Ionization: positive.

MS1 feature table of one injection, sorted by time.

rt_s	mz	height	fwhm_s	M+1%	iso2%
5	117.936	2.2e1	11	-	-
6	143.961	1.9e1	6	-	-
9	143.956	2.2e1	5	-	-
16	117.933	2.3e1	8	-	-
20	128.951	3.5e1	16	-	-
20	145.927	2.2e1	6	-	-
24	130.968	3.2e1	5	-	-
25	102.092	2.2e1	3	-	-
28	113.964	5.3e1	19	-	-
28	143.957	2.1e1	16	-	-
29	142.962	1.6e1	9	-	-
29	157.996	1.7e1	5	-	-
30	139.964	1.6e1	11	-	-
30	143.963	2.6e1	3	-	-
34	130.965	3.3e1	16	-	-
37	102.092	1.6e1	4	-	-
37	158.963	6.2e1	4	-	-
41	146.164	6.4e1	4	-	-
42	203.979	2.4e1	3	-	-
43	610.881	8.5e1	4	-	-
43	527.875	8.4e1	3	-	-
43	555.851	8.0e1	4	-	-
43	441.870	7.7e1	4	-	-
43	411.922	7.7e1	3	-	-
43	450.894	7.3e1	4	-	-
43	674.809	6.8e1	4	-	-
43	615.859	6.1e1	3	-	-
43	110.263	6.0e1	4	-	-
43	584.880	5.8e1	3	-	-
43	868.825	5.5e1	3	-	-
43	100.024	5.0e1	4	-	-
43	453.888	4.9e1	3	-	-
43	582.892	4.6e1	3	-	-
43	842.813	4.3e1	3	-	-
43	105.004	4.1e1	4	-	-
43	899.788	3.9e1	4	-	-
43	786.804	3.9e1	3	-	-
43	900.778	3.8e1	2	-	-
43	727.853	3.5e1	4	-	-
43	840.835	3.4e1	3	-	-
43	170.069	3.2e1	4	-	-
43	330.852	3.0e1	3	-	-
43	679.802	2.2e1	2	-	-
43	1015.751	2.2e1	3	-	-
43	611.882	9.1e1	4	-	-
43	525.899	9.0e1	3	-	-
43	412.917	8.8e1	4	-	-
43	557.852	6.4e1	3	-	-
43	481.848	5.6e1	4	-	-
43	785.805	4.6e1	4	-	-
43	872.803	4.4e1	3	-	-
43	149.953	4.0e1	4	-	-
43	115.990	3.7e1	5	-	-
43	475.774	3.7e1	3	-	-
43	684.817	3.2e1	3	-	-
43	681.813	3.2e1	4	-	-
43	568.836	3.2e1	4	-	-
43	354.929	2.8e1	3	-	-
43	272.943	2.6e1	4	-	-
43	110.309	2.3e1	3	-	-
43	873.786	2.3e1	3	-	-
43	245.014	2.3e1	3	-	-
43	958.781	2.0e1	3	-	-
43	156.015	2.0e1	4	-	-
43	470.912	1.8e1	5	-	-
44	244.867	6.0e1	4	-	-
44	301.899	5.4e1	3	-	-
44	222.909	4.7e1	3	-	-
44	232.925	3.8e1	2	-	-
44	788.799	3.0e1	4	-	-
44	712.783	2.9e1	4	-	-
44	233.923	2.9e1	3	-	-
44	227.985	2.6e1	3	-	-
44	443.866	5.7e1	4	-	-
44	300.904	4.8e1	4	-	-
44	117.946	4.2e1	4	-	-
44	116.986	3.8e1	4	-	-
44	132.998	3.3e1	4	-	-
44	265.933	3.0e1	3	-	-
45	123.043	4.1e1	5	-	-
48	952.482	8.4e1	3	-	-
48	1271.298	4.5e1	2	-	-
50	350.773	4.5e1	2	-	-
51	131.053	6.1e1	3	-	-
51	133.061	5.0e1	4	-	-
51	298.995	3.6e1	4	-	-
51	120.066	7.6e1	7	-	-
52	149.067	8.0e1	4	-	-
52	177.059	5.6e1	4	-	-
52	217.014	2.6e1	2	-	-
54	143.079	2.4e1	2	-	-
55	193.068	5.0e1	3	-	-
55	261.039	8.6e1	6	-	-
55	652.229	6.2e1	4	-	-
55	868.237	5.8e1	4	-	-
55	324.059	4.7e1	3	-	-
55	109.026	4.3e1	3	-	-
55	157.011	2.4e1	4	-	-
56	364.068	7.7e1	3	-	-
56	783.207	7.4e1	3	-	-
56	820.248	5.3e1	2	-	-
56	152.057	5.3e1	3	-	-
56	133.059	5.0e1	8	-	-
56	1027.358	4.9e1	2	-	-
56	618.230	4.7e1	3	-	-
56	115.040	4.4e1	5	-	-
56	645.159	3.0e1	4	-	-
56	1750.022	6.8e1	2	-	-
56	1578.957	5.4e1	3	103	-
56	451.043	4.8e1	5	-	-
56	174.078	4.3e1	2	-	-
56	867.778	3.2e1	3	-	-
56	832.271	2.8e1	3	-	-
56	1228.360	2.3e1	4	-	-
57	739.142	6.7e1	4	-	-
57	381.545	6.4e1	3	-	-
57	322.084	6.1e1	3	-	-
57	448.168	6.0e1	5	-	-
57	697.214	3.7e1	3	-	-
57	187.106	3.1e1	3	-	-
57	738.128	5.6e1	10	-	-
57	189.037	2.9e1	6	-	-
58	797.120	8.9e1	7	-	-
58	185.010	5.3e1	4	-	-
58	1139.224	4.7e1	5	-	-
58	518.999	5.4e1	7	-	-
58	861.111	3.8e1	8	-	-
58	603.027	3.0e1	3	-	-
59	585.098	7.5e1	3	-	-
59	169.012	6.0e1	3	-	-
59	624.053	3.3e1	2	-	-
59	244.992	6.4e1	3	-	-
59	184.070	2.6e1	4	-	-
59	143.034	2.4e1	6	-	-
59	1240.168	2.2e1	5	-	-
59	305.141	2.0e1	5	-	-
60	210.944	1.8e1	4	-	-
60	499.115	3.8e1	7	-	-
60	174.887	3.7e1	3	-	-
60	106.052	1.7e1	3	-	-
61	805.173	4.4e1	7	-	-
61	799.119	3.2e1	4	-	-
61	463.056	3.0e1	8	-	-
61	652.918	2.0e1	6	-	-
61	165.055	3.4e1	4	-	-
61	995.021	2.4e1	7	-	-
61	366.112	2.4e1	3	-	-
62	797.106	5.5e1	6	-	-
62	837.113	3.3e1	4	-	-
62	385.082	2.6e1	3	-	-
62	707.199	2.9e1	4	-	-
62	462.180	2.4e1	4	-	-
62	1581.276	2.0e1	4	-	-
62	105.111	1.7e1	9	-	-
63	723.182	7.6e1	5	-	-
63	127.041	4.1e1	7	-	-
63	494.004	2.1e1	5	-	-
63	275.990	3.9e1	5	-	-
64	495.009	3.4e1	4	-	-
64	463.064	2.9e1	4	-	-
64	143.033	2.3e1	5	-	-
64	448.160	2.2e1	4	-	-
65	265.012	4.7e1	9	-	-
65	134.045	3.2e1	4	-	-
65	264.017	4.1e1	8	-	-
66	433.010	2.2e1	4	-	-
66	145.052	1.7e1	3	-	-
67	102.052	1.7e1	5	-	-
67	361.965	1.6e1	3	-	-
67	130.050	6.8e1	10	-	-
68	363.003	1.9e1	4	-	-
68	384.075	2.3e1	5	-	-
72	396.025	3.0e1	6	-	-
72	141.958	2.0e1	6	-	-
73	138.054	1.6e1	4	-	-
73	589.054	2.4e1	5	-	-
74	143.033	3.0e1	7	-	-
74	127.040	2.7e1	3	-	-
74	247.041	2.6e1	5	-	-
75	128.956	1.6e1	3	-	-
76	139.001	3.4e1	7	-	-
77	589.063	2.9e1	3	-	-
77	102.053	1.7e1	5	-	-
78	396.034	2.8e1	4	-	-
78	141.960	2.7e1	14	-	-
78	174.076	1.8e1	3	-	-
79	152.056	6.5e1	4	-	-
79	219.099	5.5e1	3	-	-
79	460.199	5.4e1	4	-	-
79	101.024	2.4e1	4	-	-
79	112.052	1.9e1	4	-	-
80	146.093	7.1e1	4	-	-
80	308.093	4.7e1	2	-	-
80	356.151	4.1e1	3	-	-
80	115.038	3.0e1	11	-	-
80	124.040	5.9e1	3	-	-
80	143.032	2.2e1	5	-	-
81	451.037	4.0e1	3	-	-
81	452.997	2.3e1	5	-	-
81	438.980	2.3e1	4	-	-
81	143.037	2.2e1	6	-	-
81	113.963	2.0e1	8	-	-
82	185.006	8.7e1	5	-	-
83	230.991	4.0e1	8	-	-
83	588.067	1.6e1	11	-	-
84	130.050	4.5e1	4	-	-
84	127.035	2.0e1	5	-	-
84	123.046	6.4e1	8	-	-
84	247.040	1.8e1	4	-	-
85	134.039	2.1e1	7	-	-
85	104.052	4.8e1	6	-	-
86	185.009	2.7e1	4	-	-
86	182.076	2.3e1	3	-	-
87	102.056	1.8e1	4	-	-
88	189.041	2.3e1	3	-	-
88	261.052	2.2e1	7	-	-
89	320.146	2.8e1	4	-	-
89	589.059	2.5e1	8	-	-
89	115.040	2.3e1	6	-	-
89	452.982	3.1e1	4	-	-
89	601.056	1.6e1	4	-	-
90	449.972	6.3e1	5	-	-
90	405.983	4.6e1	4	-	-
90	451.992	2.7e1	8	-	-
90	485.015	2.2e1	5	-	-
90	143.033	7.4e1	4	-	-
90	113.022	7.2e1	5	-	-
90	141.017	5.6e1	3	-	-
90	148.057	5.4e1	3	-	-
90	187.022	2.3e1	4	-	-
90	123.009	2.0e1	3	-	-
91	157.010	7.6e1	7	-	-
91	147.076	2.1e1	7	-	-
91	170.020	1.6e1	5	-	-
91	166.061	1.6e1	3	-	-
91	440.978	7.5e1	3	-	-
91	263.954	3.1e1	6	-	-
92	147.029	6.4e1	6	-	-
92	215.017	5.2e1	5	-	-
92	189.122	3.1e1	4	-	-
92	287.973	2.7e1	4	-	-
92	406.145	4.9e1	5	-	-
93	201.954	3.1e1	4	-	-
93	588.068	3.1e1	6	-	-
93	248.030	2.7e1	3	-	-
93	263.012	2.5e1	7	-	-
93	104.104	3.6e1	9	-	-
94	229.153	5.0e1	5	-	-
94	544.119	3.8e1	3	-	-
94	673.168	8.8e1	4	-	-
94	106.049	1.6e1	4	-	-
95	568.126	2.4e1	6	-	-
95	115.037	2.0e1	8	-	-
96	348.072	4.1e1	4	-	-
96	229.149	2.6e1	5	-	-
96	346.115	1.7e1	4	-	-
97	130.047	6.3e1	3	-	-
97	157.013	2.6e1	3	-	-
97	228.967	3.4e1	6	-	-
97	130.969	2.0e1	5	-	-
98	104.107	3.1e1	7	-	-
98	166.061	3.1e1	5	-	-
98	127.038	2.0e1	18	-	-
99	158.960	2.7e1	6	-	-
100	130.965	1.9e1	4	-	-
102	128.950	2.5e1	11	-	-
102	229.160	1.8e1	5	-	-
105	322.083	4.3e1	6	-	-
105	141.956	4.4e1	5	-	-
106	129.018	1.8e1	6	-	-
108	348.069	3.2e1	4	-	-
108	121.064	5.3e1	4	-	-
109	147.046	3.7e1	4	-	-
109	337.086	2.3e1	4	-	-
109	290.569	2.0e1	3	-	-
109	696.068	7.8e1	4	-	-
109	313.568	4.3e1	3	-	-
109	190.070	3.0e1	5	-	-
109	673.169	2.7e1	4	-	-
110	516.120	2.4e1	3	-	-
110	323.591	2.4e1	5	-	-
110	343.099	2.0e1	3	-	-
110	816.262	6.3e1	2	32	-
110	331.058	2.7e1	3	-	-
111	113.964	2.9e1	11	-	-
113	289.971	7.1e1	4	-	-
113	119.047	5.6e1	6	-	-
113	189.956	3.7e1	6	-	-
113	213.977	3.0e1	6	-	-
113	130.048	8.5e1	5	-	-
113	538.117	6.3e1	5	-	-
113	290.981	3.4e1	3	-	-
114	152.057	8.1e1	4	-	-
114	166.058	8.0e1	9	-	-
114	219.135	4.5e1	4	16	-
114	275.562	3.1e1	4	-	-
114	486.116	2.4e1	4	-	-
114	241.152	5.8e1	8	-	-
114	328.153	2.5e1	3	-	-
115	175.088	1.7e1	3	-	-
115	247.129	4.4e1	8	-	-
115	128.951	2.5e1	10	-	-
116	170.043	5.8e1	3	-	-
116	142.054	2.1e1	5	-	-
117	169.014	3.4e1	3	-	-
117	260.163	3.9e1	4	-	-
117	474.216	2.2e1	3	-	-
118	349.078	5.7e1	5	-	-
118	133.104	4.4e1	3	-	-
118	462.242	1.8e1	5	-	-
119	158.960	3.1e1	8	-	-
119	175.108	1.9e1	4	-	-
120	311.130	2.5e1	3	-	-
120	307.084	3.0e1	5	-	-
121	233.150	5.0e1	4	-	-
122	116.069	4.1e1	7	-	-
122	780.296	3.8e1	3	-	-
122	385.263	2.4e1	4	-	-
122	288.199	3.8e1	4	-	-
122	258.146	3.5e1	4	-	-
122	193.126	2.0e1	6	-	-
123	133.105	7.9e1	4	-	-
124	137.049	2.7e1	3	-	-
124	186.076	3.1e1	3	-	-
126	239.096	3.4e1	4	-	-
126	130.968	3.1e1	5	-	-
126	143.115	1.6e1	4	-	-
127	184.058	3.5e1	5	-	-
129	378.726	1.8e1	2	-	-
130	123.043	2.1e1	4	-	-
130	166.089	2.1e1	5	-	-
130	478.108	4.9e1	4	-	-
130	141.959	4.8e1	6	-	-
131	481.104	3.9e1	5	-	-
132	568.131	5.8e1	3	-	-
132	128.954	4.1e1	11	-	-
132	203.082	3.3e1	3	-	-
132	221.092	2.3e1	3	-	-
133	158.961	6.1e1	15	-	-
133	141.959	4.7e1	7	-	-
135	269.103	2.6e1	6	-	-
136	160.075	4.3e1	5	-	-
136	335.129	3.5e1	4	-	-
137	239.098	2.2e1	4	-	-
138	140.044	2.0e1	3	-	-
139	538.123	5.6e1	4	-	-
139	388.220	3.3e1	6	-	-
139	253.117	2.8e1	2	-	-
139	286.148	2.9e1	3	-	-
140	189.123	7.7e1	3	-	-
142	128.952	3.9e1	5	-	-
142	179.048	5.4e1	8	-	-
142	130.966	4.6e1	26	-	-
143	113.963	5.3e1	29	-	-
143	186.957	2.1e1	6	-	-
143	271.070	5.2e1	3	-	-
144	217.153	7.7e1	2	-	-
145	321.092	4.1e1	3	-	-
146	376.178	1.7e1	4	-	-
147	151.035	1.7e1	4	-	-
147	215.141	3.1e1	6	-	-
148	138.053	2.8e1	3	-	-
150	128.952	4.1e1	8	-	-
150	116.070	3.3e1	4	-	-
150	288.190	3.2e1	3	-	-
153	534.211	3.7e1	4	-	-
153	149.060	7.0e1	3	-	-
153	107.049	2.2e1	4	-	-
153	120.347	1.7e1	2	-	-
155	379.155	3.8e1	2	-	-
156	312.129	1.8e1	4	-	-
156	338.101	7.7e1	7	-	-
156	745.367	4.4e1	6	-	-
158	295.121	4.1e1	4	-	-
158	228.134	2.7e1	2	-	-
158	113.962	4.2e1	12	-	-
159	385.114	6.4e1	3	-	-
159	252.075	3.8e1	3	-	-
159	370.000	7.5e1	4	-	-
159	155.032	5.1e1	5	-	-
159	157.132	2.8e1	3	-	-
160	249.125	5.0e1	3	-	-
160	137.023	2.9e1	3	-	-
161	433.198	2.0e1	3	-	-
162	423.163	1.9e1	4	-	-
162	310.079	1.9e1	3	-	-
163	221.124	7.5e1	2	-	-
163	406.148	1.8e1	4	-	-
164	132.102	1.9e1	4	-	-
164	304.181	2.9e1	4	-	-
164	158.078	2.1e1	8	-	-
164	111.021	1.7e1	4	-	-
165	279.133	6.0e1	3	-	-
165	158.003	2.8e1	14	-	-
166	113.966	5.0e1	12	-	-
166	405.148	4.0e1	5	-	-
166	171.030	3.3e1	3	-	-
167	516.219	3.4e1	6	-	-
167	157.129	1.9e1	4	-	-
167	171.116	1.7e1	3	-	-
